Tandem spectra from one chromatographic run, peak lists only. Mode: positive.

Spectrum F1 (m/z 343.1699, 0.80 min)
327.2032 6
326.1290 5
288.1564 5
219.2068 6
211.1431 6
200.8848 5
184.1115 9
178.1287 5
164.0805 17
163.0764 100
120.0637 6
106.0399 5
105.0334 86

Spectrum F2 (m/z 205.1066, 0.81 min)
189.0758 23
188.0709 100
185.0029 7
181.9451 8
173.0913 7
170.0573 18
159.0903 7
158.9637 7
147.0586 8
146.0605 42
144.0800 7
143.0692 15
142.0667 10
141.0537 6
139.9602 9
132.1023 14
132.0589 7
131.0692 6
130.0650 13
119.0707 16
118.0630 9
117.0533 7
117.0008 6
115.0543 17
105.0350 8
101.0392 8
96.9583 6
91.0545 7

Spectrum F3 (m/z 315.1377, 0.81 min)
313.1729 6
279.2355 5
279.1491 5
227.0860 6
195.1023 5
186.9686 6
167.1067 7
164.9241 7
157.0839 5
156.0316 6
151.0674 6
150.0611 11
149.0601 100
106.0379 5
105.0341 30

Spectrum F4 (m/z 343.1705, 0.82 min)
323.2198 5
315.0649 4
314.3877 6
301.0377 5
288.0921 6
281.1356 5
255.0195 5
243.0195 6
242.0689 5
221.0622 6
216.8669 4
173.8689 5
171.0959 4
165.0815 4
164.0796 19
163.1068 8
163.0747 100
163.0095 5
146.0608 5
106.0364 14
105.0336 63

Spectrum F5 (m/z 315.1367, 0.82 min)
313.2642 5
298.0852 5
286.1751 6
285.0528 5
279.2486 6
269.0179 6
244.0869 6
215.1370 5
197.0081 4
152.0439 6
150.0640 13
149.0597 100
143.9563 6
141.0914 5
119.9242 7
114.9112 6
109.1269 6
105.0332 32

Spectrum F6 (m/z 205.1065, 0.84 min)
192.9835 11
189.0747 33
188.1022 10
188.0704 100
181.9507 14
164.0672 8
163.9361 9
162.1096 7
162.0084 7
159.0917 8
147.0630 7
146.0592 52
145.9287 14
144.0799 13
143.0680 25
142.0638 13
141.0915 7
140.9852 8
138.0661 8
136.9679 8
132.0759 12
130.0647 8
128.0664 9
118.0631 26
117.0551 18
103.0536 7
99.9788 7
91.0535 13

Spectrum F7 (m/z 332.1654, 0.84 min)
313.0953 3
306.9028 3
297.2551 3
290.0934 3
257.1353 3
235.0035 3
225.8382 3
213.1546 3
171.0948 5
170.0572 3
167.0732 3
150.0618 13
149.0601 100
147.0452 3
137.0657 3
106.0360 3
105.0340 21
104.9983 3

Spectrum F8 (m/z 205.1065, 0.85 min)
203.1342 8
189.0742 25
188.0711 100
187.0448 9
173.0703 8
170.0631 7
163.9349 7
160.0720 7
159.0925 17
147.1538 8
147.0622 9
146.0588 44
145.0848 7
144.0772 16
143.0721 13
142.0672 12
141.0892 8
137.0518 8
133.1166 7
132.0771 7
130.0650 15
118.0603 15
117.0564 15
115.0554 25
106.0379 7
103.0537 11
96.9368 8
91.0536 7

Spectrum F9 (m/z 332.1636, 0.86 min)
316.1248 3
291.0662 3
243.1339 3
234.0141 3
193.0969 3
171.0726 4
167.0718 2
163.0375 3
150.0640 12
149.0599 100
148.1589 3
137.0564 3
120.0419 3
106.0392 4
105.0330 17

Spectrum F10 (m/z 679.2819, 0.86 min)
590.4869 8
541.8466 6
511.6059 6
387.0963 7
367.1432 10
366.1360 43
365.1363 100
339.1119 5
338.1160 25
337.1043 81
333.9706 6
215.0473 8
214.9418 6
105.0321 5

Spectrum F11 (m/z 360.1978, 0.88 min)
358.2009 3
344.1551 3
331.2148 3
323.2127 3
307.1920 3
307.1153 3
292.1423 3
251.0347 3
247.2406 3
245.0104 3
242.1556 3
230.0737 3
217.0778 3
213.1121 3
205.1054 3
165.0767 2
164.1793 3
164.0782 18
163.0754 100
106.0366 5
105.0331 33

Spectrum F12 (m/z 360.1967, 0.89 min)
322.2053 3
293.0298 3
249.0193 3
218.0806 5
205.0881 3
181.0514 4
165.0823 3
164.0776 20
163.0757 100
161.1061 3
158.9130 3
130.0875 4
129.9606 4
125.9819 3
118.9225 4
107.0886 4
106.0382 5
105.0336 36

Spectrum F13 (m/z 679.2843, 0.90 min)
622.3124 6
594.2025 7
543.5504 7
367.1447 5
366.1368 26
365.1353 100
348.9739 9
339.1155 7
338.1055 17
337.1055 57
332.9174 6
331.9024 6
312.8911 7
233.0840 6
163.0754 7
105.0308 7

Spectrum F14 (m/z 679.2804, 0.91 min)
640.1398 5
614.6581 5
605.6462 5
570.0270 5
513.0092 6
478.0895 5
420.1136 5
373.1146 6
368.1448 5
367.1393 9
366.1389 39
365.1367 100
353.2171 5
341.2067 6
339.1029 6
338.1056 13
337.1027 67
331.1421 6
306.2168 5
288.0784 5
242.9822 5
207.0289 5
105.0328 5

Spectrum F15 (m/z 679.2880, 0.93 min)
557.1651 5
484.0507 5
462.0331 6
446.2635 5
417.1035 5
367.1481 12
366.1394 29
365.1360 100
356.7045 5
339.0906 5
338.1103 12
337.1054 47
307.9903 5
257.9487 5
243.1000 7
179.0052 5

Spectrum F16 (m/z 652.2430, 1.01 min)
608.9389 5
578.5988 6
470.9305 6
423.2861 6
406.9979 6
365.1503 7
339.1101 12
338.1056 21
337.1041 100
327.0916 6

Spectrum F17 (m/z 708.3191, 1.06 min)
608.0466 7
566.7330 7
562.3492 6
554.9291 6
549.1879 7
501.1720 7
478.5029 6
451.3350 6
435.7049 7
422.1172 6
368.1576 5
367.1421 11
366.1386 26
366.0248 6
365.1350 100
363.1661 6
353.6547 8
347.0195 6
339.0070 6
337.1097 6
245.0726 7
200.1161 8
137.0563 6

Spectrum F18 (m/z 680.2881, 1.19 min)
661.5342 7
498.0746 6
494.9778 6
471.5092 7
438.0114 8
386.1773 6
381.9265 7
376.0972 6
367.1426 13
366.1400 42
365.1360 100
362.9730 6
339.1132 13
338.1060 12
337.1052 69
304.8999 6
251.0032 6
221.0711 6
213.8064 6
195.9446 6
183.0742 7
181.0916 6
105.0288 8

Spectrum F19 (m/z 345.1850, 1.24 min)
302.2257 6
297.1744 6
296.1011 6
287.0908 8
286.1819 6
281.0523 8
270.0723 6
269.0278 8
254.9116 6
240.0275 5
237.0592 7
205.0941 12
204.0930 8
188.0628 6
185.0825 5
164.0764 16
163.0750 100
146.0632 8
115.0498 7
106.0358 7
105.0334 65

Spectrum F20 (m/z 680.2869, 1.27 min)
643.5554 5
614.2298 6
602.6217 5
549.7518 5
476.8647 5
437.5162 5
379.1145 6
367.1417 4
366.1384 33
365.1348 100
339.1114 4
338.1082 14
337.2339 6
337.2047 6
337.1035 62
331.2219 5
102.1132 5

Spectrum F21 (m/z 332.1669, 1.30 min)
299.0881 6
271.1087 5
255.0891 5
225.1065 5
215.0551 5
185.0945 5
171.0987 6
170.0596 5
165.0515 5
151.0916 5
150.0618 16
149.0598 100
149.0311 5
106.0377 8
105.9129 5
105.0337 16

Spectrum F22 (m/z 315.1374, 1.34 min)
313.2049 5
280.1927 7
265.0896 6
253.1083 7
227.0287 7
219.0505 6
186.0886 6
185.0756 6
169.0758 6
158.0870 7
150.0623 17
149.0595 100
149.0020 6
139.1145 8
117.0888 6
106.0336 6
105.0325 46

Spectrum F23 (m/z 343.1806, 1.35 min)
341.1553 6
327.2010 6
299.1570 6
296.9978 7
288.0413 6
247.1778 6
229.1185 7
229.0643 8
217.0336 8
183.1023 20
181.0781 6
164.0785 31
163.0757 100
139.0442 8
137.0586 7
106.0388 7
105.0654 6
105.0338 82
101.9585 8

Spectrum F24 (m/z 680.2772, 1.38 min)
637.3360 5
568.9453 5
560.5352 5
480.8846 5
469.5121 6
376.0854 5
368.1349 5
367.1407 5
366.1408 47
365.1343 100
358.9160 5
339.1027 4
338.1069 19
337.1899 6
337.1023 47
232.9899 6
217.0835 5
207.1090 5

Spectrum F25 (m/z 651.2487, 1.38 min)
564.1656 4
503.9307 4
495.1058 4
406.0238 4
401.1190 5
380.2378 4
365.1316 7
340.1102 3
339.1149 10
338.1054 41
337.1045 100
337.0511 4
233.0779 4
217.0659 5

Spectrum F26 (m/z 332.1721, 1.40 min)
313.2570 6
296.1865 7
253.1085 6
217.0718 7
171.1012 11
151.0676 6
150.0635 21
149.0598 100
142.0684 5
130.0649 6
106.0378 9
105.0675 6
105.0336 30
97.9652 5

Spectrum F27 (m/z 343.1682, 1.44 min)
341.2671 4
303.0432 4
275.1524 5
273.1194 4
225.1097 4
219.0625 4
197.0956 6
193.0332 4
191.0109 5
183.0999 12
181.0434 4
178.9415 4
165.0874 4
165.0185 4
164.0809 9
163.0761 100
149.0531 4
106.0337 4
105.0341 27

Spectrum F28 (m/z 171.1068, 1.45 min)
169.0748 43
169.0498 100
166.9807 43
157.0863 72
155.1119 45
155.0694 53
154.9654 53
151.0404 47
150.0135 49
141.0513 45
139.0326 43
132.9239 40
130.9735 55
128.9472 49
126.0914 40
126.0344 34
117.0588 40
113.0983 53

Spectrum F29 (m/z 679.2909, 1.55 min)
569.4576 7
540.6294 7
535.0685 6
441.2919 6
434.4937 6
379.1298 6
366.1343 31
365.1358 100
365.0818 6
342.3904 7
340.9828 7
339.1176 12
339.0727 6
338.1088 17
337.1049 50
336.9927 7
251.9236 6

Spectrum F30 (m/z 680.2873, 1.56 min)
638.3603 2
637.3294 4
630.8325 2
607.1445 2
585.0585 3
524.6113 3
522.9823 2
485.0880 2
452.1841 3
367.1485 6
366.1380 18
365.1360 100
357.2116 3
339.1145 3
338.1046 12
337.1465 2
337.1033 47
325.9957 3
318.1744 3
254.9018 3
189.9324 2

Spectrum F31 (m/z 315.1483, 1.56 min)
279.2321 5
277.9110 5
263.0864 6
249.9080 6
237.1324 5
224.8680 5
217.1947 7
185.0918 5
150.0636 15
149.0593 100
149.0117 5
123.0468 6
121.0065 6
116.0691 6
105.0341 29

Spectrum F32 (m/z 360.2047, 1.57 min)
355.0280 6
333.2511 9
318.9800 6
313.2112 5
312.0440 7
309.2337 5
303.9560 6
303.1870 6
261.8913 5
199.0711 7
190.0284 7
171.1024 4
164.0758 13
163.0755 100
131.0690 6
106.0347 12
105.0331 75

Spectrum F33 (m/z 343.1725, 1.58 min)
341.2548 10
341.0930 5
327.0665 6
326.1934 6
323.0804 7
268.9852 7
255.0378 4
216.1033 6
193.0801 6
185.1142 6
185.0838 5
185.0595 5
184.1167 6
171.1062 5
165.0772 7
165.0312 6
164.0772 23
163.0752 100
144.9934 6
137.0656 6
129.0510 7
106.0367 7
105.0330 44

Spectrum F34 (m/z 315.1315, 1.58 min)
313.1937 6
313.1424 7
272.2559 6
271.1351 6
258.0957 6
215.0174 6
207.2121 7
195.2104 8
195.0993 6
181.0782 6
151.0721 9
150.0629 15
149.0594 100
140.1177 8
106.0377 5
105.0338 56

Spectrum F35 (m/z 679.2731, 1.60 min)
669.5612 4
632.5517 4
576.1385 4
503.0609 4
475.1165 4
404.9709 4
399.0035 4
397.2619 4
396.9885 4
383.0500 5
367.1385 10
366.1380 26
365.2112 7
365.1359 100
362.8062 4
339.1055 6
338.1076 17
337.1042 67
292.8529 4
279.1256 4
239.0622 5
139.0372 4

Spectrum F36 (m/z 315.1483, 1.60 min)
299.2706 4
287.0401 4
283.0522 3
271.1024 3
262.0040 5
259.0452 3
205.0541 3
200.0486 3
194.0593 5
178.0967 4
171.1036 4
170.8930 4
170.1168 5
164.9852 4
155.1163 3
153.0900 4
151.0618 4
150.0609 16
149.0595 100
149.0215 3
147.0982 3
143.1107 4
126.9837 3
125.0931 3
112.0477 3
108.9214 4
106.0357 12
105.0320 18

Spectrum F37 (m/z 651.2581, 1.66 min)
571.4854 7
517.7939 6
475.2204 5
471.9797 6
470.5208 6
442.1110 6
441.2461 5
440.9914 6
390.1373 5
389.1169 7
365.1304 11
339.1146 4
338.1110 17
337.1046 100
309.1953 7
97.0287 5

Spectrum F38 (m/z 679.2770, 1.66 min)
651.5439 5
588.5023 5
572.0750 6
554.5075 6
482.0495 6
407.0862 5
393.1276 7
367.1413 5
366.1400 35
365.1348 100
338.1053 9
337.1644 5
337.1042 45
335.1230 6
290.8048 5

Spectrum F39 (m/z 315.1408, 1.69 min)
313.1761 5
297.2036 5
297.1316 5
282.1365 5
280.2195 6
265.1091 5
253.1432 5
213.0540 6
198.1129 5
195.0549 6
194.9744 6
189.9572 5
174.8796 5
169.0500 5
158.9306 5
151.0648 6
150.0623 35
149.0592 100
127.0576 7
125.0620 5
109.0999 5
106.9775 5
105.0343 35

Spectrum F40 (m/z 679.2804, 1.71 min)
590.0079 5
437.9652 6
422.2763 6
382.9565 5
367.1425 11
366.1323 20
365.1359 100
364.9717 6
355.1741 5
338.1073 24
337.1034 45
331.2109 5
269.9642 5
229.1486 5

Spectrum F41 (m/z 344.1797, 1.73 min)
320.8719 8
301.0582 7
277.1261 8
251.0912 9
245.0444 8
200.1413 7
197.0090 8
187.1044 7
184.0789 8
164.0778 30
163.0756 100
119.0179 9
106.0385 13
105.0333 56

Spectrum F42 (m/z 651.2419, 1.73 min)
636.6887 5
629.5248 4
624.6854 4
609.0517 4
585.7177 4
543.5318 5
525.0851 4
524.1151 4
470.5336 4
434.8046 4
413.0649 4
408.2382 4
390.0312 6
386.0598 5
366.1419 4
365.1415 5
342.0667 5
339.1097 11
338.1091 25
337.1038 100
336.7081 4
261.1098 5
173.1538 6

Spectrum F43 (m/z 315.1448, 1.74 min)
298.1674 5
297.1212 5
281.0977 3
278.9926 5
273.0076 5
251.2393 5
231.0759 5
219.1094 5
203.1764 6
202.1066 6
194.0593 7
156.0587 5
150.0649 13
149.0599 100
116.0670 6
113.1299 5
105.0336 16
101.0571 5

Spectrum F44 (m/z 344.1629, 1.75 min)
327.1850 6
325.3463 5
312.8875 5
305.1600 6
285.0694 6
281.1853 5
185.0729 5
175.0347 5
165.0771 15
164.0768 16
163.0753 100
162.0664 5
137.9795 5
132.1158 7
106.0394 17
105.0331 55
99.0405 6
93.0612 7
91.0544 6

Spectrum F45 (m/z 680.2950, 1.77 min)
637.3510 10
607.3356 6
556.6209 5
546.1121 6
454.2878 6
439.0644 6
395.9512 7
367.1373 9
366.1380 25
365.1368 100
339.1056 7
338.6518 6
338.1099 9
337.1033 60
322.9623 6
215.0261 5
197.0118 7
160.9925 5
132.9742 5

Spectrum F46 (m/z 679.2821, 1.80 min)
677.2076 4
660.9863 5
559.6219 4
511.1148 4
445.0125 4
411.2362 4
367.1404 6
366.1392 37
365.1342 100
339.1077 6
338.1053 8
337.1032 64
266.9670 3
183.0041 5

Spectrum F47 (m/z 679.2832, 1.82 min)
652.0411 6
602.2553 4
515.6289 4
502.1514 4
488.0043 3
473.9122 4
468.0140 4
428.1718 4
427.1850 4
418.8553 4
393.1393 4
369.0777 3
368.1463 3
367.1346 12
366.1397 40
365.1358 100
345.1514 3
341.2435 4
338.1071 18
338.0666 3
337.1034 53
326.1788 5
320.0568 4
258.9651 4
217.0922 4
105.0369 5

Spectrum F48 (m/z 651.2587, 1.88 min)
639.7175 6
481.1027 8
454.0633 6
450.0010 7
366.0171 6
365.1386 10
362.4276 8
342.1844 5
339.1044 6
338.1071 22
337.1045 100
320.8435 6
307.1465 5
303.2009 7
292.9413 6
256.9343 7
245.1192 6
236.0988 6
217.1333 6
199.0234 6

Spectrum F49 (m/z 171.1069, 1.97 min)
169.0836 14
169.0502 100
155.1050 24
154.0262 15
153.0974 19
152.1021 23
150.0621 16
150.0104 20
148.0135 13
142.0588 27
141.1031 17
141.0545 63
140.0400 14
138.0403 18
136.0874 13
130.0116 17
129.0194 15
127.0374 13
126.0318 26
123.0807 17
113.9434 13
109.1043 15
109.0319 17
104.0327 20
102.0930 15
95.0840 13
95.0511 19
93.0267 13

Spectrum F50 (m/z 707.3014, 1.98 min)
614.1407 10
602.6946 8
567.0831 8
563.2451 7
541.5867 8
540.6849 8
424.1381 5
385.1306 7
367.1389 12
366.1368 17
365.1351 100
359.1947 8
344.1585 8
340.0619 8
325.1240 9
315.8770 9
308.0636 8
281.0887 7
256.0427 7
238.0795 8
226.0771 8
172.0541 9

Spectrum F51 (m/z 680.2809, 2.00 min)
678.7755 5
590.1285 5
580.3215 4
540.7355 7
528.1281 5
506.1333 4
479.1072 4
425.1409 7
372.1128 5
368.6746 4
368.1524 5
367.1429 4
366.1404 27
365.1349 100
339.1053 3
338.1030 15
337.3102 6
337.1052 67
330.0214 6
278.1563 5
257.1063 5
232.1590 5
229.0763 6
201.0818 6
199.0121 6
139.0395 5
110.0676 5

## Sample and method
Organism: Homo sapiens
Mass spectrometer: maXis
Sample: material: skin swab
Data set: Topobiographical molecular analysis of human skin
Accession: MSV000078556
